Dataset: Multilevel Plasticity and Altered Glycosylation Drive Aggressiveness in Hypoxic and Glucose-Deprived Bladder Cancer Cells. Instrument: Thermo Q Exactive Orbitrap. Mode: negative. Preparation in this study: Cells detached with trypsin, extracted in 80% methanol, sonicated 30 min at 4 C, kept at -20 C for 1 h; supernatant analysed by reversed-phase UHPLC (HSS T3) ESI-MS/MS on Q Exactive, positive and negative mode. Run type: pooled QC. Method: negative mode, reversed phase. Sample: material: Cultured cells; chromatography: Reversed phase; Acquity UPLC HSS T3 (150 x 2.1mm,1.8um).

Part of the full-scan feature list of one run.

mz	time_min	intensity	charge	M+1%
435.8229	15.87	1.2e5	-	-
469.7995	15.87	1.2e5	-	-
384.8266	15.87	1.1e5	-	-
263.8667	15.87	1.1e5	-	-
424.8192	15.87	9.7e4	-	-
165.9146	15.87	9.1e4	-	-
346.8421	15.87	8.4e4	-	-
367.8367	15.90	5.3e5	-	-
339.8415	15.90	2.6e5	-	-
265.9161	15.90	1.3e5	-	-
285.8779	15.90	1.3e5	-	-
236.9139	15.90	1.1e5	-	-
276.9080	15.90	9.3e4	-	-
289.8547	15.90	8.5e4	-	-
497.7929	15.90	8.1e4	-	-
269.9073	15.92	2.0e5	-	-
197.9639	15.92	1.6e5	-	-
357.8083	15.92	1.1e5	-	-
296.8524	15.94	7.6e4	-	-
178.9532	15.96	3.6e5	-	-
179.0048	15.96	2.7e5	-	-
295.8444	15.96	1.8e5	-	-
150.9627	15.96	1.6e5	-	-
274.8759	15.96	1.2e5	-	-
541.7121	15.96	1.2e5	-	-
135.0445	15.96	9.3e4	-	-
365.8409	15.96	9.2e4	-	-
456.7706	15.96	8.6e4	-	-
454.8195	15.96	8.4e4	-	-
153.8937	15.96	8.3e4	-	-
221.8431	15.96	7.5e4	-	-
178.9048	15.96	6.8e4	-	-
424.7850	15.98	4.3e5	-	-
338.8335	15.98	2.6e5	-	-
302.8708	15.98	2.6e5	-	-
169.9686	15.98	2.3e5	-	-
366.8286	15.98	1.9e5	-	-
244.8853	15.98	1.8e5	-	-
384.8392	15.98	1.7e5	-	-
303.7849	15.98	1.1e5	-	-
132.9223	15.98	1.0e5	-	-
155.9092	15.98	1.0e5	-	-
390.7955	15.98	1.0e5	-	-
380.8171	15.98	9.8e4	-	-
395.7821	16.00	5.0e5	-	-
498.7859	16.00	3.4e5	-	-
301.8629	16.00	3.2e5	-	-
145.9303	16.00	2.9e5	-	-
153.9120	16.00	2.9e5	-	-
286.8982	16.00	2.1e5	-	-
284.9016	16.00	2.1e5	-	-
484.7636	16.00	1.7e5	-	-
218.8859	16.00	1.7e5	-	-
392.8478	16.00	1.7e5	-	-
244.9142	16.00	1.4e5	-	-
515.7756	16.00	1.3e5	-	-
526.7491	16.00	1.3e5	-	-
207.9414	16.00	1.2e5	-	-
441.7752	16.00	1.2e5	-	-
271.8884	16.00	1.1e5	-	-
221.9052	16.00	1.1e5	-	-
456.7557	16.00	1.0e5	-	-
496.7884	16.00	9.1e4	-	-
207.8513	16.00	8.7e4	-	-
198.9026	16.00	8.6e4	-	-
447.7441	16.00	8.4e4	-	-
295.8330	16.00	8.3e4	-	-
525.7392	16.00	8.2e4	-	-
275.9187	16.00	7.9e4	-	-
223.9025	16.00	7.5e4	-	-
242.8881	16.03	5.4e5	-	-
179.0431	16.03	3.8e5	-	-
273.8680	16.03	3.8e5	-	-
396.7905	16.03	3.3e5	-	-
276.8589	16.03	2.6e5	-	-
268.8255	16.03	2.4e5	-	-
408.8122	16.03	1.9e5	-	-
169.8977	16.03	1.7e5	-	-
296.8649	16.03	1.6e5	-	-
211.8927	16.03	1.4e5	-	-
151.0321	16.03	1.3e5	-	-
391.7911	16.03	1.1e5	-	-
167.8817	16.03	1.1e5	-	-
311.8191	16.03	1.1e5	-	-
393.7868	16.03	1.0e5	-	-
212.8974	16.03	9.5e4	-	-
329.8451	16.03	8.6e4	-	-
422.7896	16.03	8.1e4	-	-
97.9586	16.03	8.1e4	-	-
197.8858	16.03	7.2e4	-	-
330.8165	16.05	4.3e5	-	-
158.9346	16.05	1.4e5	-	-
469.7824	16.05	1.0e5	-	-
207.9399	16.05	9.8e4	-	-
414.7568	16.05	9.7e4	-	-
142.8753	16.05	8.6e4	-	-
419.7488	16.05	8.5e4	-	-
443.7716	16.07	1.5e5	-	-
281.8761	16.07	1.3e5	-	-
245.8602	16.07	1.3e5	-	-
235.9451	16.07	1.1e5	-	-
135.9013	16.07	1.1e5	-	-
98.9634	16.07	9.5e4	-	-
285.8176	16.07	8.5e4	-	-
198.9064	16.07	7.8e4	-	-
261.8760	16.07	7.7e4	-	-
313.8137	16.09	6.5e5	-	-
343.8466	16.09	3.7e5	-	-
302.8214	16.09	1.9e5	-	-
194.9277	16.09	1.1e5	-	-
186.9298	16.09	9.2e4	-	-
448.7518	16.09	7.0e4	-	-
358.8114	16.11	1.9e5	-	-
322.8644	16.11	1.4e5	-	-
391.8034	16.11	1.2e5	-	-
104.9199	16.11	1.1e5	-	-
207.9228	16.11	1.0e5	-	-
278.8809	16.11	9.5e4	-	-
388.8170	16.11	9.2e4	-	-
203.8588	16.11	9.2e4	-	-
151.9409	16.11	8.4e4	-	-
121.9060	16.11	8.0e4	-	-
208.0111	16.11	7.7e4	-	-
385.7538	16.11	7.1e4	-	-
247.8397	16.14	3.5e5	-	-
183.8770	16.14	1.1e5	-	-
185.8781	16.14	8.8e4	-	-
178.9947	16.14	8.6e4	-	-
222.8983	16.14	7.8e4	-	-
96.9846	16.14	6.9e4	-	-
231.8544	16.16	1.0e5	-	-
258.8736	16.16	7.4e4	-	-
96.9560	16.16	6.9e4	-	-
327.8785	16.16	6.8e4	-	-
122.0321	16.18	7.1e4	-	-
204.9317	16.20	2.0e5	-	-
175.9780	16.20	1.4e5	-	-
312.8162	16.20	6.4e4	-	-
497.7928	16.20	6.0e4	-	-
350.8595	16.22	8.0e4	-	-
248.8478	16.25	1.3e5	-	-
181.8972	16.25	1.0e5	-	-
359.8179	16.25	8.7e4	-	-
532.7669	16.25	6.8e4	-	-
330.8043	16.27	6.6e4	-	-
583.7467	16.27	5.9e4	-	-
316.8023	16.27	5.9e4	-	-
178.9700	16.29	2.9e5	-	-
198.8809	16.31	9.2e4	-	-
289.9382	16.31	7.7e4	-	-
153.8935	16.31	6.7e4	-	-
221.9051	16.31	6.2e4	-	-
129.8666	16.33	7.0e4	-	-
201.9243	16.33	6.7e4	-	-
275.9185	16.33	6.5e4	-	-
161.8566	16.33	6.4e4	-	-
207.8512	16.33	6.3e4	-	-
92.9190	16.33	6.2e4	-	-
223.9027	16.33	6.0e4	-	-
328.8983	16.38	6.7e4	-	-
161.9327	16.38	6.6e4	-	-
295.8945	16.38	6.4e4	-	-
312.8162	16.40	5.8e4	-	-
322.8528	16.40	5.6e4	-	-
233.9474	16.42	7.3e4	-	-
178.9048	16.42	6.2e4	-	-
179.0416	16.44	2.4e5	-	-
198.9065	16.44	5.8e4	-	-
310.8719	16.47	6.8e4	-	-
312.9140	16.49	5.9e4	-	-
454.8054	16.49	5.4e4	-	-
137.0350	16.53	7.0e4	-	-
275.9183	16.53	6.7e4	-	-
130.0866	16.53	5.0e4	-	-
150.9205	16.55	7.2e4	-	-
176.9790	16.55	7.0e4	-	-
322.8528	16.55	5.6e4	-	-
202.9613	16.55	5.5e4	-	-
277.9052	16.58	6.9e4	-	-
178.9909	16.58	6.6e4	-	-
201.9243	16.64	5.2e4	-	-
218.9639	16.66	7.0e4	-	-
381.8012	16.66	5.5e4	-	-
236.8533	16.66	5.2e4	-	-
150.9887	16.69	8.7e4	-	-
207.9413	16.69	7.3e4	-	-
368.8454	16.69	5.6e4	-	-
178.9533	16.75	9.1e4	-	-
248.9135	16.75	6.8e4	-	-
379.8218	16.75	6.0e4	-	-
295.8945	16.75	5.9e4	-	-
289.9382	16.77	6.6e4	-	-
155.0264	16.80	5.7e4	-	-
294.8811	16.80	5.3e4	-	-
483.8083	16.82	5.1e4	-	-
179.0429	16.84	1.7e5	-	-
322.8526	16.84	6.9e4	-	-
146.9443	16.84	5.4e4	-	-
148.9839	16.86	6.9e4	-	-
289.8546	16.86	5.8e4	-	-
92.9190	16.86	5.7e4	-	-
280.8798	16.86	5.6e4	-	-
456.7882	16.86	5.4e4	-	-
239.0603	16.86	5.3e4	-	-
207.9228	16.88	8.0e4	-	-
232.8796	16.88	6.7e4	-	-
226.9270	16.91	7.9e4	-	-
263.8666	16.91	6.9e4	-	-
136.9318	16.91	6.3e4	-	-
145.8617	16.91	5.4e4	-	-
321.8735	16.93	6.8e4	-	-
252.9042	16.93	5.4e4	-	-
121.9060	16.95	6.5e4	-	-
190.8584	16.97	6.8e4	-	-
469.7994	16.97	5.8e4	-	-
392.8348	16.97	5.7e4	-	-
167.8817	16.97	5.6e4	-	-
435.8213	16.97	5.0e4	-	-
122.0321	16.99	6.3e4	-	-
268.8749	16.99	6.0e4	-	-
229.9645	16.99	6.0e4	-	-
324.8801	16.99	5.3e4	-	-
176.9615	17.02	9.1e4	-	-
158.9346	17.02	6.4e4	-	-
150.9884	17.04	7.9e4	-	-
305.9106	17.04	5.6e4	-	-
304.9083	17.06	7.6e4	-	-
213.8973	17.08	6.9e4	-	-
482.8132	17.08	5.9e4	-	-
174.8651	17.10	6.8e4	-	-
145.0502	17.10	5.7e4	-	-
178.9122	17.15	6.9e4	-	-
295.8944	17.15	6.1e4	-	-
395.8309	17.15	5.2e4	-	-
454.8194	17.17	5.4e4	-	-
435.8213	17.19	6.5e4	-	-
150.9884	17.24	8.1e4	-	-
445.8136	17.24	7.9e4	-	-
244.9142	17.24	6.4e4	-	-
264.9642	17.24	6.3e4	-	-
176.9616	17.26	8.5e4	-	-
255.8230	17.26	6.6e4	-	-
424.8193	17.26	6.2e4	-	-
145.8616	17.26	6.1e4	-	-
308.8994	17.26	5.9e4	-	-
336.8932	17.26	5.9e4	-	-
146.9442	17.26	5.8e4	-	-
242.9086	17.26	5.7e4	-	-
210.9410	17.26	5.0e4	-	-
322.8639	17.26	5.0e4	-	-
285.8781	17.28	6.9e4	-	-
357.8084	17.30	5.9e4	-	-
276.8978	17.30	5.2e4	-	-
278.9437	17.33	6.6e4	-	-
294.8807	17.33	6.1e4	-	-
185.8780	17.33	6.0e4	-	-
316.8719	17.35	5.7e4	-	-
178.9636	17.37	4.1e5	-	-
178.9885	17.37	2.0e5	-	-
207.9143	17.37	1.0e5	-	-
182.9667	17.37	6.3e4	-	-
121.9059	17.37	6.2e4	-	-
246.8647	17.37	6.0e4	-	-
150.9465	17.37	5.7e4	-	-
174.9664	17.37	5.6e4	-	-
280.8798	17.37	5.6e4	-	-
190.8585	17.39	6.6e4	-	-
174.9637	17.39	6.5e4	-	-
424.8191	17.39	6.0e4	-	-
337.8927	17.41	6.7e4	-	-
242.9085	17.41	5.5e4	-	-
179.0030	17.41	5.4e4	-	-
295.8942	17.44	6.4e4	-	-
96.9643	17.46	1.1e5	-	-
118.9655	17.46	6.6e4	-	-
148.9838	17.46	6.6e4	-	-
178.9917	17.48	4.8e5	-	-
150.9923	17.48	1.8e5	-	-
207.9490	17.48	1.2e5	-	-
146.9485	17.48	8.8e4	-	-
214.8987	17.48	7.6e4	-	-
152.0349	17.48	5.9e4	-	-
181.8973	17.48	5.9e4	-	-
197.9639	17.48	5.0e4	-	-
174.9690	17.50	1.5e5	-	-
174.9476	17.50	9.8e4	-	-
305.9108	17.50	6.2e4	-	-
318.7995	17.50	5.7e4	-	-
190.9440	17.52	9.2e4	-	-
224.9286	17.52	6.4e4	-	-
277.9050	17.52	5.2e4	-	-
174.9428	17.55	1.4e5	-	-
96.9543	17.55	9.6e4	-	-
190.9136	17.55	8.2e4	-	-
146.0242	17.55	5.1e4	-	-
178.9651	17.57	4.8e5	-	-
150.9713	17.57	1.8e5	-	-
96.9537	17.57	1.1e5	-	-
146.9281	17.57	8.9e4	-	-
214.8627	17.57	8.1e4	-	-
224.8911	17.57	6.9e4	-	-
142.8753	17.57	6.6e4	-	-
202.9611	17.57	6.2e4	-	-
134.8745	17.57	5.6e4	-	-
150.9892	17.59	7.8e4	-	-
322.8525	17.59	6.7e4	-	-
146.9442	17.59	6.0e4	-	-
194.9278	17.61	6.3e4	-	-
296.8648	17.66	6.8e4	-	-
275.9182	17.66	6.6e4	-	-
150.9772	17.66	6.6e4	-	-
296.8406	17.66	6.1e4	-	-
310.8725	17.68	6.5e4	-	-
154.9469	17.68	6.2e4	-	-
454.8056	17.70	5.7e4	-	-
252.9042	17.70	4.9e4	-	-
161.9328	17.75	6.9e4	-	-
294.8864	17.75	6.0e4	-	-
482.8125	17.77	7.2e4	-	-
285.8781	17.77	5.9e4	-	-
150.9773	17.77	5.9e4	-	-
122.0321	17.77	5.7e4	-	-
454.8205	17.77	5.2e4	-	-
243.9039	17.79	5.6e4	-	-
169.0866	17.83	5.0e4	-	-
150.9885	17.86	6.3e4	-	-
78.9580	17.86	4.5e4	-	-
